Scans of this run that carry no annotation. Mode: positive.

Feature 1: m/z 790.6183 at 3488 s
184.0219:100.0,184.9875:21.5,186.0849:13.2,747.6353:5.5,649.6503:3.1,525.7252:2.4,524.4507:1.8,692.6649:1.3,610.7902:1.2

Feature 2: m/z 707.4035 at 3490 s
351.3167:100.0,690.3187:61.9,322.0224:28.2,333.4086:23.0,184.0544:7.5,609.7054:7.2,688.5559:6.6,371.1464:5.9,587.5867:3.2,565.5178:2.5,441.3943:1.6,151.1785:1.5,660.5718:1.5,237.2733:1.3,352.2090:1.2,572.6882:1.1,377.3167:1.1,566.7778:1.0

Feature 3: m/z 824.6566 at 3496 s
184.0729:100.0,264.2681:26.8,185.0764:13.6,124.9995:6.2,252.2670:4.3,186.0781:4.3,266.1826:2.1,282.2801:1.9,506.9722:1.9,531.1118:1.8,580.0941:1.8,522.7203:1.8,155.9613:1.7,385.1601:1.5,208.0930:1.5

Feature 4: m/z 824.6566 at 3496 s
644.7325:100.0,662.7441:44.6,646.6695:10.9,645.5239:9.2,781.3733:6.4,184.1058:5.2,583.5115:5.1,661.7138:4.5,808.7021:3.7,462.6621:3.4,683.6626:3.3,711.2094:3.3,765.5381:3.2,641.7331:3.1,806.7163:2.0,633.1434:2.0

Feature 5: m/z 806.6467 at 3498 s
264.2683:100.0,262.2529:56.5,184.0731:37.9,252.2682:16.0,626.5866:15.5,282.2789:10.3,250.2526:10.2,628.6024:7.5,280.2631:5.5,95.0855:4.4,121.1011:3.4,614.5865:3.3,109.1011:3.0,266.2842:2.8,644.5981:2.8,135.1167:2.3,598.5917:1.5,123.1167:1.5,97.1011:1.4,149.1325:1.3,93.0699:1.2,247.2422:1.2,137.1323:1.0

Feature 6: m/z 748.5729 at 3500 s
184.0658:100.0,579.6339:67.0,650.4585:37.3,184.9721:28.6,423.2814:21.4,729.6866:19.3,562.3589:16.2,280.3212:13.4,704.7185:13.3,364.1700:13.2,651.4849:13.1,606.8090:12.6,433.9597:12.6,435.3121:10.5,623.4587:9.8,740.5173:9.4,444.3096:8.3,649.7509:7.8,580.2926:7.2,608.2120:6.9,738.7167:6.8,731.7546:6.6,719.6664:6.5,624.5997:6.0,220.0900:5.8,343.2059:5.4,692.8071:4.7,730.3761:4.5,598.5762:3.9,618.4581:3.6,338.9002:3.2

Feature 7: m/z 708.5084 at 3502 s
552.3309:100.0,496.2681:71.7,608.3929:52.8,495.2649:32.5,551.3275:30.6,664.4561:9.4,607.3900:8.7,440.2056:5.6,439.2021:3.7,655.5380:1.4

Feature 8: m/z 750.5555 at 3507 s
608.6152:100.0,609.6486:84.9,607.6484:45.2,606.6128:22.6,707.5171:14.6,663.5179:7.0,390.3964:6.6,364.3010:5.5,361.3691:3.3,732.7351:2.9,605.7157:2.3,366.3469:1.9,733.8199:1.6,386.2854:1.5,365.2718:1.5,184.0431:1.2,414.3602:1.2,610.8400:1.1,731.9672:1.0

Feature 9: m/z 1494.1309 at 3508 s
606.5804:100.0,605.6108:75.8,747.5992:69.1,746.5486:46.9,607.5980:40.3,748.5820:27.9

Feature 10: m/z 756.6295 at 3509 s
615.5948:100.0,738.6758:48.0,697.4731:19.3,614.6277:16.3,391.2405:14.8,392.3699:12.2,365.2920:10.7,366.2665:9.6,390.2775:9.4,576.6691:7.4,364.3351:6.4,594.7645:4.9,613.6642:3.9,616.2692:3.9,573.5197:2.5,737.6282:2.4,393.4296:2.2,394.2962:1.6,367.3876:1.5,389.3978:1.2,395.4876:1.2,739.8007:1.1

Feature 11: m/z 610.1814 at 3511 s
355.0693:100.0,285.0091:36.7,221.0839:30.6,299.0611:21.1,149.0446:19.6,239.0944:16.0,281.0505:15.2,400.9840:11.8,415.0356:9.6,418.9944:8.8,344.9757:5.8,167.0551:4.6,225.0424:3.1,266.9986:3.1,282.2785:2.0,268.9778:1.9,489.0550:1.7,373.0800:1.6,310.3098:1.3,498.2735:1.2,326.9644:1.2,359.0286:1.2,339.0369:1.2,497.2716:1.1

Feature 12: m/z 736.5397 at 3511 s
266.2088:100.0,183.9989:98.6,558.6479:60.0,581.0522:58.0,292.3022:44.8,185.9653:30.5,638.5620:14.9,664.5636:13.8,185.0719:12.8,424.2908:12.7,293.2268:10.1,361.3303:7.2

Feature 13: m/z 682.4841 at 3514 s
589.5085:100.0,664.6194:91.8,349.4280:87.7,477.5364:77.7,594.5132:70.0,157.0962:57.2,622.6155:56.4,315.3340:54.7,317.3452:52.0,211.2043:50.7,397.3696:50.1,159.1772:47.3,207.1670:47.3,425.2747:43.7,620.6863:43.4,464.0276:35.1,169.0827:31.9,451.7180:31.6,406.3861:31.4,335.2239:31.2,548.5920:30.8,462.5209:29.8,191.1957:29.2,239.0085:29.1,299.1493:24.9,501.4804:24.5,249.1564:24.3,348.4263:23.8,608.3782:22.7,267.1928:22.0,663.8401:21.9,235.2443:21.6,241.1775:21.3,414.2292:19.9,604.5148:19.5,221.1832:19.0

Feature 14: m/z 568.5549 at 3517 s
550.7504:100.0

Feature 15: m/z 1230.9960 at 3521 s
1212.9989:100.0,1171.0220:93.0,580.2900:72.0,790.2729:56.2,1024.6669:49.1,577.4341:45.1,492.5587:42.3,579.1842:41.3,778.0891:39.8,1041.9885:35.1,497.2840:31.5,1047.7159:30.1,576.2659:29.8,1188.9598:27.4,978.8586:23.7,936.4830:21.0,930.7755:20.7,1174.8213:18.7,524.5630:17.9,462.2445:17.8,627.5802:17.6,1013.8287:16.7,914.8674:15.8,1213.9504:15.5,810.4332:15.3,1197.9513:14.6,544.4135:13.6,1175.6985:13.4,311.3533:13.1,512.5432:12.3,606.4584:12.3,788.7460:11.9,1074.8248:10.3,1069.8370:8.5,619.1732:8.3,604.2189:7.5

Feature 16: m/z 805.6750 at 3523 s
184.0192:100.0,805.6853:42.4,392.2154:12.2,787.7207:11.2,393.3683:6.6,414.3670:4.8,746.4694:3.2,413.4580:2.3,185.0632:1.8,390.7102:1.0

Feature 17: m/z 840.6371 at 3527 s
184.0045:100.0,655.6791:28.2,660.5806:25.8,781.6960:15.3,742.8264:11.9,699.6600:8.7,822.7517:8.5,629.6083:6.5,637.6730:6.4,696.7487:6.4,658.6427:6.1,836.4298:5.5,587.5154:4.6,281.0468:4.5,207.9555:4.2,584.6840:4.1,678.7850:4.1,556.3589:4.0,695.6250:3.4,715.6018:3.0,602.5159:2.9,506.4519:2.3,662.7071:2.3,420.4449:2.3,753.8640:2.1,404.4316:1.9,491.3700:1.2,633.7430:1.1

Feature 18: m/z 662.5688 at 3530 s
607.3538:100.0,641.0209:17.4,627.6368:17.1,438.5349:12.9,644.5068:10.5,322.1908:9.8,608.0742:7.0,180.2255:5.6,551.3057:4.6

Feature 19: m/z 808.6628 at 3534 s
184.0729:100.0,185.0766:13.6,186.0775:9.2,264.2672:5.2,146.9820:2.1,124.9996:2.1,401.3690:1.7,654.2260:1.6,508.9866:1.6,776.0983:1.6,255.1031:1.5,112.8768:1.5,472.1223:1.5,768.5280:1.5,366.8245:1.5,106.8625:1.5,442.3363:1.4,118.9580:1.4,787.1557:1.3,97.0909:1.3,457.1955:1.2,118.9528:1.1

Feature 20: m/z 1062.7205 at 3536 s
424.2278:100.0,1044.8173:40.6,412.2678:32.2,641.7047:15.1,1003.9579:14.1,794.7252:13.6,814.5544:12.7,342.2522:12.0,748.6078:8.9,841.8182:8.5,694.6923:8.1,427.3688:8.0,779.1703:7.2,363.0112:7.1,463.3371:6.8,476.5333:6.8,895.2421:6.6,731.6311:6.3,440.8784:6.2,456.2993:6.1,639.4104:5.7,755.6628:5.5,581.7335:5.3,974.9955:5.0,649.2224:5.0,604.9559:4.9,474.3672:4.7,435.4233:4.6,500.7352:4.6,477.1985:4.6,627.7904:4.5,988.6877:4.5,768.5452:4.2,450.2093:4.2,878.0393:3.8,423.2569:3.8

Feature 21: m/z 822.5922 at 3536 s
184.0731:100.0,681.5815:30.3,341.3046:12.2,95.0855:5.4,131.0853:4.2,91.0542:3.8,109.1012:3.5,117.0698:2.9,639.5875:2.4,119.0854:2.4,384.3255:2.3,93.0698:2.2,105.0698:2.1,124.9997:2.1,97.1011:2.0,145.1010:2.0,167.9795:1.9,133.1009:1.8,243.2105:1.8,123.1166:1.7,121.1012:1.5,159.1165:1.3,267.2685:1.3,173.1326:1.3,107.0859:1.2,135.1168:1.2,310.3100:1.2,203.1792:1.1,129.0695:1.1,779.4957:1.0,111.1167:1.0

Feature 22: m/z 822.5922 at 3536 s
681.6342:100.0,184.0702:45.8,763.5768:36.3,552.1237:17.5,780.6816:12.6,682.5677:11.5,341.3755:9.2,556.3490:9.1,554.6537:7.1,779.5060:7.0,727.7695:5.9,612.3792:5.9

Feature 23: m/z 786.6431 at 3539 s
294.2676:100.0,184.0839:6.4,768.6095:5.6,632.8912:5.5,648.6771:4.9,503.2896:4.8,743.6619:4.8,777.6970:4.3,533.3638:4.1,575.7051:3.9,662.7405:3.3,727.6643:3.2,505.2751:3.1,726.6195:3.0,430.2632:2.3,312.2800:2.3,413.4323:2.1,268.1775:2.1,530.5363:2.0,327.3813:1.9,507.2261:1.9,770.5142:1.7,520.3745:1.6,320.2262:1.5,294.9273:1.5,253.2803:1.4,540.2241:1.4,666.4419:1.2,702.5012:1.2,676.6677:1.2,318.7085:1.1

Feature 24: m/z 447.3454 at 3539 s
141.1290:100.0,289.0753:76.4,431.1421:18.5,307.2142:12.1,251.3131:10.3,294.2742:10.2,347.2824:7.6,401.3185:7.5,387.3988:6.1,149.0510:5.1,152.9393:4.5,341.3405:4.2,207.2029:3.9,249.2670:3.8,293.1846:3.1,427.2225:3.0,291.0304:2.8,282.9479:2.7,330.1320:2.6,195.1879:2.2,356.0978:2.1

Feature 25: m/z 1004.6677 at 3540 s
948.5973:100.0,786.4862:47.0,550.3572:26.7,219.1802:22.9,384.2899:20.3,373.1264:20.2,986.9147:16.0,892.7142:14.1,834.6927:14.0,568.4321:12.3,494.3591:12.1,820.4559:11.0,674.5219:10.8,836.6123:10.5,602.4277:10.2,640.4360:9.8,377.2933:9.7,646.4233:9.3,330.0071:9.1,944.5754:8.7,808.7200:8.3,752.3926:8.3,651.6380:7.3,378.1692:7.3,986.1047:6.8,618.5354:6.5,365.2600:6.2,730.5042:6.0,946.8287:5.7,696.4833:5.5,864.5836:5.4,331.0484:5.4,949.4611:5.2,961.8644:5.0,764.6738:4.9,466.3933:4.5

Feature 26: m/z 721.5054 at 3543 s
184.0731:100.0,580.5370:28.3,185.0767:6.3,95.0854:5.0,109.1010:2.4,125.0009:1.9,579.5231:1.7,401.1946:1.6,364.2806:1.6,272.7022:1.4,195.9024:1.3,105.9438:1.3,218.9415:1.3,167.0432:1.3

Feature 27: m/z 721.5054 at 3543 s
580.5729:100.0,579.9069:11.0,184.0837:6.9,606.7464:5.4,661.3771:3.2,623.5616:3.0,703.7271:2.6,704.6180:2.0,578.6509:2.0,581.5957:1.5,489.3187:1.0

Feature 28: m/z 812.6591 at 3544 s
184.0730:100.0,207.9976:79.4,120.9660:32.6,185.0766:9.7,605.5500:8.4,146.9815:7.9,110.0209:7.2,124.9994:6.8,95.0855:6.7,186.0772:3.7,109.1011:3.5,97.1009:3.5,627.5312:3.3,121.1007:2.2,714.4608:2.0,123.1165:1.9,629.5370:1.7,149.1326:1.7,111.1168:1.5,443.2519:1.5,135.1162:1.4,479.2432:1.4,461.2627:1.4,312.2346:1.2,376.9225:1.2,809.4181:1.2,322.1374:1.2,793.9641:1.1,441.2437:1.1,783.8439:1.1,139.9592:1.1,539.0210:1.1,269.7713:1.0

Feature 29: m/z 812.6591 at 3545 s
753.6130:100.0,605.5209:59.6,714.7589:45.6,725.5844:28.4,754.5719:17.9,208.0325:14.7,506.3676:13.5,607.7484:13.4,326.3117:13.1,530.4119:11.8,574.7400:10.6,629.6990:10.3,794.7716:9.0,529.0722:8.4,627.5455:8.2,372.3278:7.8,751.0127:7.1,524.5121:6.3,671.7438:6.1,645.5497:6.1,463.2481:6.1,431.3032:5.6,184.1158:5.5,738.8549:5.1,196.1571:5.1,606.1351:4.6,628.7895:4.2,383.3458:3.7,538.6073:3.5,348.2932:3.3,752.6759:2.6

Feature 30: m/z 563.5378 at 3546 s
491.5761:100.0,545.6890:52.8,281.3052:42.1,473.5757:26.7,279.2375:18.4,545.0513:17.0,265.1258:13.6,307.2524:10.9,503.5180:10.4,307.9932:10.1,135.0929:9.9,331.2577:9.3,247.2759:9.2,509.7204:8.5,235.2530:7.1,517.5514:6.8,155.0863:6.7,253.2615:6.1,121.1027:5.4,223.2770:5.4,309.1899:4.4,534.4625:3.9,275.1904:3.7,369.2711:3.5,311.3470:3.5,323.3005:3.5,358.1239:3.3,408.9178:3.3,266.2799:3.2,153.0907:3.0,127.1101:2.4,284.3551:2.4

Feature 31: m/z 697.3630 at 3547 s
323.3031:100.0,680.2530:93.4,339.9648:28.4,305.2581:17.1,678.6085:4.2,311.3439:2.1,209.1462:1.2,249.2737:1.2

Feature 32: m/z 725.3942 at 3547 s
627.5767:100.0,601.6865:27.1,681.2290:25.5,707.8770:15.5,441.2575:15.4,483.4625:14.3,565.5238:11.1,341.3257:10.3,287.3314:8.7,611.7144:8.1,278.1548:7.2,681.9397:7.0,626.5406:6.8,349.3431:6.2,433.2768:5.1,459.2141:4.7,605.7880:4.4,233.1750:3.7,393.4133:3.6,683.4552:3.2,706.4369:2.7,164.0638:2.1

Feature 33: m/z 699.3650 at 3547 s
682.4103:100.0,324.3635:45.7,339.9858:25.9,341.2566:16.4,680.6422:14.4,306.8546:12.4,342.1245:12.2,305.3793:10.4,634.3989:9.5,683.0861:9.2,312.2834:8.4,679.5580:7.2,442.4763:7.0,681.6049:6.2,600.6163:5.1,643.4855:4.3,139.1634:3.8,201.9867:3.7,431.7227:3.6,601.6472:3.1,397.2108:2.3,453.4952:1.9

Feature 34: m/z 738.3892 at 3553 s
184.0730:100.0,185.0764:38.2,294.3150:36.6,186.0775:30.6,295.3188:25.7,264.2684:10.1,266.2830:7.6,120.9657:7.2,146.9815:6.2,124.9999:5.2,187.0805:5.1,95.0850:4.8,267.2854:4.3,164.0071:4.1,109.1012:3.9,658.6971:3.6,673.8620:3.1,296.3136:2.9,503.3344:2.9,676.5905:2.8,303.9094:2.8,124.0751:2.8,133.1646:2.8,205.2494:2.7,710.9553:2.7,210.1983:2.6

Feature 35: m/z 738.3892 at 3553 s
695.5017:100.0,183.9069:15.3,592.6273:13.7,591.6316:9.3,576.7585:8.3,640.5963:8.0,597.5061:8.0,558.6467:7.4,185.0006:7.4,295.3643:6.8,614.6482:6.7,613.6467:6.7,186.0115:6.6,615.5442:6.3,679.5209:6.2,294.3659:6.1,563.7078:5.3,720.6649:5.1,575.5764:4.6,378.2891:4.6,693.7993:4.5,651.8241:4.4,564.5090:3.8,723.2023:3.3,481.9921:3.3,465.3861:3.1,164.0256:3.1,692.6276:3.0,662.8131:2.9,459.2383:2.8,479.7676:2.8,409.7179:2.7,441.3304:2.7,454.5087:2.5,414.3810:2.4,721.7118:2.4

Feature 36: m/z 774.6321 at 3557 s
183.9894:100.0,731.5530:56.9,633.6031:30.1,715.7349:18.0,756.7384:12.8,650.6602:10.7,740.9669:8.1,488.4973:5.8,732.7195:5.2,411.4222:4.9,492.2880:4.7,714.7264:4.1,185.0466:3.5

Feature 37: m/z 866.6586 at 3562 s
183.9969:100.0,681.7029:5.4,582.3923:4.8,524.3790:2.6,803.8634:2.4,779.6128:1.8,848.6521:1.3,605.5115:1.2,613.6526:1.2,683.7739:1.1

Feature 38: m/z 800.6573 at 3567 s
757.5503:100.0,638.8245:75.6,282.2296:46.0,620.6471:45.7,602.7276:41.9,184.0658:39.6,659.7711:36.1,264.1938:31.4,564.4032:23.4,265.1981:18.2,783.0635:17.3,428.4931:16.1,770.7609:15.3,506.4296:14.2,388.3960:13.4,599.6731:10.6,628.1285:10.4,787.6515:9.6,702.7230:9.6,758.3872:6.5,516.3958:5.4,622.6860:5.3,744.7865:3.9

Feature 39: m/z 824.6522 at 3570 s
765.7479:100.0,644.7281:83.3,184.0198:75.7,662.8840:28.8,726.6686:24.5,643.7673:22.2,806.5828:22.1,781.7134:18.8,641.6005:16.9

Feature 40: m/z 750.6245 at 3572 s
184.0196:100.0,184.9738:25.9,185.9879:11.4,609.6266:8.2,390.2925:6.5,707.6154:4.9,732.7128:2.8,627.7529:2.0,364.3831:2.0,708.5992:1.8,365.3187:1.7,361.3119:1.7,687.7026:1.6,733.7500:1.6,387.3276:1.3,366.2383:1.3,653.4686:1.2,652.6985:1.1

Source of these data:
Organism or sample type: Mus musculus
Mass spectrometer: LTQ Orbitrap Velos
Run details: strain: C57BL/6J; treatment: wild-type West Nile virus; method: LC-MS/MS lipidomics, positive mode, C18 150 mm; time: 1 days; material: brain cortex; extract: MPLEx chloroform/methanol, lipid phase
Dataset: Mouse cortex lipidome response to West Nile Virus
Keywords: omics, lipidomics, WNV
